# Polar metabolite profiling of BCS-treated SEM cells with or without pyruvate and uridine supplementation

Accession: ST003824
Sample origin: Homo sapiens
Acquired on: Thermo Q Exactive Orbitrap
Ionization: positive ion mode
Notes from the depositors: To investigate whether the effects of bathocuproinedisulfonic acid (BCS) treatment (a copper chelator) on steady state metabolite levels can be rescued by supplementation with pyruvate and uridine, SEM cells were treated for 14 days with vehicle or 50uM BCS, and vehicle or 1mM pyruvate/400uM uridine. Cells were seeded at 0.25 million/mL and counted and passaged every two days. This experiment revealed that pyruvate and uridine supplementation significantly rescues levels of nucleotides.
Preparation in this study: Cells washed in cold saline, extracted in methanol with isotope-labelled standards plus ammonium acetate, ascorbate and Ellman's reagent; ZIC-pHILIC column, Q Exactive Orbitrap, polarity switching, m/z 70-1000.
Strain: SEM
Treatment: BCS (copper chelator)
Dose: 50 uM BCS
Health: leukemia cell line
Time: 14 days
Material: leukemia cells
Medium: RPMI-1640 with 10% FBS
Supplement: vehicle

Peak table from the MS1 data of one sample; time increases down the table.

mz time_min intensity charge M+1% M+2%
72.080 9.04 4.5e5 - - -
97.028 9.04 3.5e5 - - -
395.025 9.04 3.1e5 - - -
258.519 9.04 2.2e5 - - -
218.065 9.04 2.0e5 - - -
568.053 9.04 2.0e5 - - -
500.054 9.04 1.9e5 - - -
405.207 9.04 1.8e5 - - -
131.034 9.04 1.0e5 - - -
245.112 9.04 8.6e4 - - -
175.005 9.04 7.5e4 - - -
367.003 9.07 6.2e5 - - -
206.065 9.07 3.5e5 - - -
351.054 9.07 3.0e5 - - -
485.074 9.07 2.0e5 - - -
240.047 9.07 2.0e5 - - -
561.091 9.07 1.3e5 - - -
329.144 9.07 1.0e5 - - -
154.049 9.07 1.0e5 - - -
292.113 9.07 9.6e4 - - -
304.065 9.07 8.4e4 - - -
272.042 9.09 3.0e5 - - -
413.036 9.09 3.0e5 - - -
248.034 9.09 2.7e5 - - -
426.046 9.09 2.6e5 - - -
92.016 9.09 2.4e5 - - -
112.023 9.09 1.9e5 - - -
171.054 9.09 1.7e5 - - -
112.039 9.09 1.6e5 - - -
502.030 9.09 1.2e5 - - -
291.081 9.09 1.2e5 - - -
339.034 9.09 8.1e4 - - -
374.128 9.12 4.3e5 - - -
97.028 9.12 3.8e5 - - -
101.016 9.12 2.0e5 - - -
367.147 9.12 1.8e5 - - -
633.063 9.12 1.5e5 - - -
377.027 9.12 1.3e5 - - -
304.247 9.12 9.5e4 - - -
182.057 9.14 2.4e5 - - -
89.059 9.14 1.4e5 - - -
350.527 9.14 1.2e5 - - -
218.995 9.14 1.2e5 - - -
130.011 9.17 5.7e5 - - -
435.018 9.17 4.7e5 - - -
147.029 9.17 4.5e5 - - -
176.066 9.17 3.9e5 - - -
430.062 9.17 3.7e5 - - -
130.041 9.17 3.6e5 - - -
147.065 9.17 3.1e5 - - -
393.080 9.17 2.3e5 - - -
372.544 9.17 1.9e5 - - -
391.046 9.17 1.8e5 - - -
159.040 9.17 1.6e5 - - -
229.118 9.17 1.0e5 - - -
417.067 9.17 8.1e4 - - -
209.076 9.19 5.9e5 - - -
85.052 9.19 2.9e5 - - -
346.534 9.19 1.5e5 - - -
412.087 9.19 1.5e5 - - -
542.067 9.19 1.4e5 - - -
575.030 9.19 9.1e4 - - -
116.034 9.22 4.3e5 - - -
158.154 9.22 3.5e5 - - -
220.081 9.22 3.4e5 - - -
847.127 9.22 1.9e5 - - -
270.054 9.22 1.8e5 - - -
367.096 9.22 1.7e5 - - -
316.058 9.22 1.6e5 - - -
536.165 9.22 1.4e5 - - -
75.031 9.22 1.3e5 - - -
523.571 9.22 1.2e5 - - -
124.039 9.22 1.0e5 - - -
118.122 9.22 9.3e4 - - -
324.091 9.24 5.7e5 - - -
386.090 9.24 4.3e5 - - -
391.016 9.24 4.2e5 - - -
73.789 9.24 4.2e5 - - -
247.092 9.24 3.8e5 - - -
552.100 9.24 2.2e5 - - -
395.079 9.24 2.2e5 - - -
80.049 9.24 2.2e5 - - -
178.122 9.24 1.8e5 - - -
410.071 9.24 1.8e5 - - -
200.037 9.24 1.5e5 - - -
73.789 9.24 1.5e5 - - -
185.092 9.24 1.1e5 - - -
147.125 9.26 3.6e5 - - -
375.051 9.26 3.3e5 - - -
198.052 9.26 1.9e5 - - -
507.124 9.26 1.5e5 - - -
468.044 9.26 1.4e5 - - -
686.089 9.26 1.2e5 - - -
439.549 9.26 1.2e5 - - -
321.091 9.29 4.5e5 - - -
130.090 9.29 4.3e5 - - -
190.118 9.29 2.6e5 - - -
200.068 9.29 2.5e5 - - -
235.633 9.29 2.4e5 - - -
259.092 9.29 2.1e5 - - -
431.560 9.29 1.9e5 - - -
292.971 9.29 1.5e5 - - -
593.039 9.29 1.5e5 - - -
377.037 9.29 1.3e5 - - -
588.083 9.29 1.3e5 - - -
73.028 9.29 9.2e4 - - -
73.065 9.29 8.8e4 - - -
439.032 9.29 8.0e4 - - -
551.072 9.31 5.9e5 1 32 -
372.042 9.31 5.5e5 - - -
155.042 9.31 3.9e5 - - -
157.060 9.31 2.7e5 - - -
70.028 9.31 2.3e5 - - -
368.047 9.31 1.8e5 - - -
483.107 9.31 1.7e5 - - -
215.066 9.31 1.3e5 - - -
323.016 9.31 1.2e5 - - -
305.058 9.31 8.7e4 - - -
430.089 9.31 6.7e4 - - -
265.111 9.34 6.1e5 1 17 -
301.113 9.34 4.1e5 - - -
492.113 9.34 3.9e5 - - -
364.054 9.34 3.7e5 - - -
317.077 9.34 2.2e5 - - -
276.039 9.34 1.9e5 - - -
173.081 9.34 1.8e5 - - -
245.076 9.34 1.4e5 - - -
433.106 9.34 1.2e5 - - -
172.116 9.34 1.1e5 - - -
190.050 9.34 9.5e4 - - -
217.081 9.34 9.4e4 - - -
115.050 9.34 8.2e4 - - -
139.050 9.34 7.7e4 - - -
233.174 9.34 7.1e4 - - -
376.036 9.36 4.1e5 2 38 -
416.066 9.36 3.6e5 - - -
323.143 9.36 1.9e5 - - -
339.101 9.36 1.2e5 - - -
296.096 9.36 8.8e4 - - -
415.026 9.36 8.2e4 - - -
478.082 9.36 6.9e4 - - -
207.047 9.36 5.6e4 - - -
743.085 9.39 5.4e5 1 29 -
239.066 9.39 4.7e5 - - -
567.048 9.39 4.5e5 - - -
398.014 9.39 2.9e5 - - -
461.015 9.39 2.8e5 - - -
281.061 9.39 2.8e5 - - -
333.106 9.39 2.8e5 - - -
742.089 9.39 2.4e5 - - -
276.070 9.39 2.2e5 - - -
559.052 9.39 1.6e5 - - -
553.071 9.39 1.5e5 - - -
303.081 9.39 1.4e5 - - -
207.061 9.39 8.2e4 - - -
231.010 9.39 8.2e4 - - -
256.012 9.39 7.9e4 - - -
280.161 9.39 7.2e4 - - -
204.086 9.39 7.1e4 - - -
566.058 9.39 7.0e4 - - -
294.081 9.41 3.7e5 - - -
693.129 9.41 2.9e5 1 29 -
323.107 9.41 2.2e5 - - -
188.055 9.41 2.2e5 - - -
233.026 9.41 2.1e5 - - -
365.103 9.41 2.0e5 - - -
101.017 9.41 1.7e5 - - -
214.032 9.41 1.6e5 - - -
301.051 9.41 1.5e5 - - -
255.058 9.41 1.3e5 - - -
450.103 9.41 1.3e5 - - -
417.042 9.41 1.2e5 - - -
178.071 9.41 1.1e5 - - -
134.044 9.41 1.1e5 - - -
182.027 9.41 9.4e4 - - -
170.117 9.41 5.4e4 - - -
212.052 9.44 4.8e5 - - -
144.065 9.44 3.5e5 - - -
250.091 9.44 3.0e5 - - -
361.170 9.44 1.2e5 - - -
667.131 9.44 1.2e5 - - -
122.071 9.44 1.1e5 - - -
393.288 9.44 6.9e4 - - -
144.048 9.44 6.0e4 - - -
160.060 9.44 5.9e4 - - -
123.080 9.44 5.6e4 - - -
361.181 9.46 5.7e5 - - -
302.097 9.46 5.0e5 1 19 -
120.044 9.46 1.4e5 - - -
96.044 9.46 1.3e5 - - -
298.038 9.46 1.1e5 - - -
190.082 9.46 8.4e4 - - -
126.055 9.46 7.4e4 - - -
248.123 9.46 6.9e4 - - -
114.055 9.46 5.9e4 - - -
267.097 9.49 4.2e5 - - -
148.052 9.49 4.1e5 - - -
101.059 9.49 2.8e5 - - -
221.003 9.49 1.1e5 - - -
184.180 9.49 9.4e4 - - -
